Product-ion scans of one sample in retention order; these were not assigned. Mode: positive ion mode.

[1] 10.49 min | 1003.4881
102.1288, int 100
103.1322, int 16
921.2955, int 93

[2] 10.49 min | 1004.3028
102.1282, int 10
919.2833, int 4
922.2999, int 100
1004.3027, int 65

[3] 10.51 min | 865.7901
59.0633, int 12
551.4977, int 15
551.5247, int 1
557.9878, int 3
565.5142, int 1
566.4846, int 1
566.5280, int 6
579.5165, int 4
805.6256, int 5
865.7996, int 100

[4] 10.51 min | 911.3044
605.8392, int 1
606.8481, int 16
607.8538, int 22
608.8594, int 20
609.8672, int 15
610.8702, int 12
611.8804, int 8
612.8835, int 5
613.8952, int 2
911.3089, int 100

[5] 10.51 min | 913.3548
607.8546, int 8
608.8618, int 89
609.8682, int 100
610.8734, int 84
611.8798, int 54
612.8849, int 32
613.8911, int 15

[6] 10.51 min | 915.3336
609.8659, int 6
610.8730, int 49
611.8794, int 51
612.8856, int 33
613.8909, int 13
915.3323, int 100

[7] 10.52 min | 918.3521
611.8867, int 5
612.8860, int 26
613.8905, int 92
614.8992, int 26
918.3475, int 100

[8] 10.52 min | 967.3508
612.8531, int 7
612.8889, int 28
612.9280, int 10
613.8542, int 6
613.8878, int 100
613.9341, int 4
614.8962, int 47
615.8981, int 9
907.3098, int 18
918.2519, int 7
918.2914, int 22

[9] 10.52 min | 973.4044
74.0983, int 100
896.6263, int 31

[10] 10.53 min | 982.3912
88.1125, int 14
613.9000, int 3
922.3032, int 23
923.3085, int 53
924.3112, int 19
924.3472, int 7
964.7322, int 7
965.6877, int 4
982.3896, int 100

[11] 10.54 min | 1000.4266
83.0884, int 1
100.1121, int 3
102.1292, int 14
430.0923, int 1
612.8698, int 1
613.8903, int 1
614.8857, int 2
803.4739, int 1
918.2510, int 5
918.2816, int 15
919.5914, int 4
919.6181, int 3
933.6344, int 2
956.2614, int 2
965.6702, int 2
1000.4313, int 100

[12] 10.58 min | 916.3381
610.8731, int 3
611.8775, int 35
612.8840, int 31
613.8913, int 11
614.8920, int 1
916.3397, int 100

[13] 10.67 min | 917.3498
577.5217, int 2
603.5324, int 3
611.8759, int 2
612.8849, int 43
613.8930, int 23
614.9113, int 2
917.3447, int 100

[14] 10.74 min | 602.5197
88.1126, int 100
102.1294, int 6
327.2700, int 11
411.3425, int 13
440.3759, int 4
441.3613, int 9
535.4359, int 5

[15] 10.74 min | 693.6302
149.1327, int 4
261.2478, int 4
369.3541, int 26
370.3538, int 56
371.3555, int 79
372.3578, int 31
615.1594, int 9
676.5692, int 9
676.7105, int 6
693.6223, int 100

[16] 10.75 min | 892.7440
323.0975, int 13
339.0929, int 9
575.3775, int 31
591.3702, int 8
592.5236, int 6
593.3856, int 9
815.6245, int 12
827.6648, int 60
845.6737, int 58
857.7091, int 100
875.7119, int 29
875.7508, int 6
892.7375, int 75

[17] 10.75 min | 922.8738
88.1127, int 7
515.4144, int 12
532.4355, int 5
922.8722, int 100

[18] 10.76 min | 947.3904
610.8397, int 4
610.8624, int 9
611.8450, int 2
611.8796, int 23
612.8872, int 17
613.9078, int 7
641.9202, int 2
642.9294, int 26
643.9335, int 38
643.9734, int 2
644.9319, int 2
644.9469, int 8
644.9883, int 2
944.3651, int 3
947.3932, int 100

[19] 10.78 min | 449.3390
59.0628, int 89
449.3392, int 100

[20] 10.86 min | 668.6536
369.3510, int 40
370.3545, int 100
371.3582, int 70

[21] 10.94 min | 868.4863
579.5350, int 48
580.5388, int 100
581.5402, int 9

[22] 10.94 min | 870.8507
579.5365, int 6
580.5389, int 32
581.5410, int 74
582.5449, int 100
583.5466, int 61

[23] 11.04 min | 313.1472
65.0432, int 7
88.1082, int 5
91.0556, int 71
149.0247, int 100
157.0270, int 4
205.0873, int 16
239.0752, int 5

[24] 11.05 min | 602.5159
88.0730, int 3
88.1137, int 62
102.1271, int 10
103.1298, int 4
412.3671, int 7
413.3593, int 7
440.3834, int 3
441.3797, int 10
483.3790, int 7
602.5192, int 100

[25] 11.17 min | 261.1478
98.9754, int 100
99.9780, int 46
140.0020, int 37
141.0060, int 34
142.0319, int 13
158.0161, int 6
158.9971, int 29
159.0316, int 17
159.9969, int 33
160.0371, int 18
178.0108, int 19
178.9582, int 13
183.9735, int 13
201.0200, int 20
201.0684, int 23
220.0220, int 14

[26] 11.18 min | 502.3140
88.1135, int 60
102.1284, int 3
127.1102, int 3
313.2062, int 7
327.2530, int 17
341.2310, int 20
341.2670, int 18
341.2896, int 3
355.2864, int 4
443.2214, int 4
467.4004, int 6
485.3435, int 4
502.3145, int 100

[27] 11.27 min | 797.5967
161.1326, int 4
327.2191, int 5
368.2469, int 7
369.2266, int 26
369.3510, int 100
387.2461, int 13
737.5825, int 91
746.5117, int 7
755.5889, int 32
797.5911, int 53

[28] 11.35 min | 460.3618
57.0737, int 6
127.1112, int 8
271.1877, int 57
299.1864, int 9
299.2219, int 100
327.2517, int 35
355.2859, int 38
363.3179, int 4
460.3601, int 81

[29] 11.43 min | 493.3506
102.1283, int 100
103.1318, int 25
327.2538, int 7
349.2350, int 6
493.3500, int 85

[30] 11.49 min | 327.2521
57.0723, int 9
127.1112, int 12
152.0628, int 4
215.0242, int 4
224.9778, int 30
233.0359, int 3
266.9891, int 61
327.2525, int 100

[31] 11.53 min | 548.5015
102.1278, int 9
105.0034, int 4
107.0497, int 14
149.0594, int 40
163.1095, int 7
167.0694, int 17
317.1090, int 5
335.1181, int 9
419.3497, int 69
451.3636, int 7
468.3888, int 16
475.4152, int 100
488.2371, int 4
489.2496, int 27
507.2589, int 12
531.2916, int 4
531.4111, int 33
531.4710, int 13
548.4996, int 59

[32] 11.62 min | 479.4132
88.1131, int 100
89.1162, int 21

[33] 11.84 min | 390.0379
57.0726, int 5
127.1101, int 7
201.1470, int 16
229.1807, int 30
271.9376, int 7
276.8943, int 8
329.9004, int 8
346.0249, int 9
349.0571, int 5
355.0596, int 11
355.2530, int 8
355.2853, int 100
373.2990, int 12

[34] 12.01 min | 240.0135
98.9764, int 13
149.0233, int 21
157.9756, int 10
158.0120, int 19
162.0040, int 8
177.0536, int 7
180.9778, int 100
181.9801, int 9
198.9910, int 15
223.1150, int 11
240.0169, int 13

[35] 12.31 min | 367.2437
62.9837, int 1
88.1136, int 13
89.1157, int 4
104.9908, int 2
105.0289, int 1
180.9787, int 1
181.0147, int 1
202.0505, int 3
220.9694, int 21
221.0080, int 1
223.9745, int 1
263.0171, int 26
265.9890, int 3
278.9649, int 1
279.0920, int 8
280.0957, int 25
280.9386, int 2
281.0302, int 3
285.1056, int 1
306.9246, int 4
306.9450, int 3
307.0023, int 2
307.0097, int 2
307.0382, int 3
323.0341, int 2
367.2466, int 100

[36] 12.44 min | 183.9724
65.9274, int 22
80.9487, int 14
82.9991, int 26
101.0096, int 23
101.9488, int 11
121.9740, int 14
123.9540, int 11
124.0234, int 13
124.9390, int 32
125.1052, int 5
141.9644, int 35
142.0332, int 5
142.9498, int 7
143.0553, int 5
161.0632, int 5
165.9636, int 100
183.9756, int 28

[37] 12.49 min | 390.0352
155.1429, int 5
201.1509, int 17
229.1805, int 28
264.0262, int 5
271.9425, int 6
329.8882, int 7
329.9481, int 5
355.2854, int 100

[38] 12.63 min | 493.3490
102.1282, int 100
103.1315, int 26
327.2538, int 6
349.2346, int 6
493.3490, int 93

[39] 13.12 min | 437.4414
88.1126, int 95
102.1294, int 5
149.0208, int 7
256.9648, int 100
274.9745, int 26
298.8948, int 9
316.8966, int 6
316.9133, int 4
316.9836, int 7
350.3352, int 8
377.0037, int 13
377.1916, int 20
377.2444, int 49
395.2040, int 10
396.2990, int 10
402.2919, int 6
420.3144, int 18
437.4433, int 41

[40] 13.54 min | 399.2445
180.9775, int 5
256.9637, int 32
274.9763, int 8
338.9677, int 100
339.1536, int 8
356.9814, int 14

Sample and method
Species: Homo sapiens
Material: vitreous body
Clinical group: proliferative diabetic retinopathy
Method: positive mode
Study: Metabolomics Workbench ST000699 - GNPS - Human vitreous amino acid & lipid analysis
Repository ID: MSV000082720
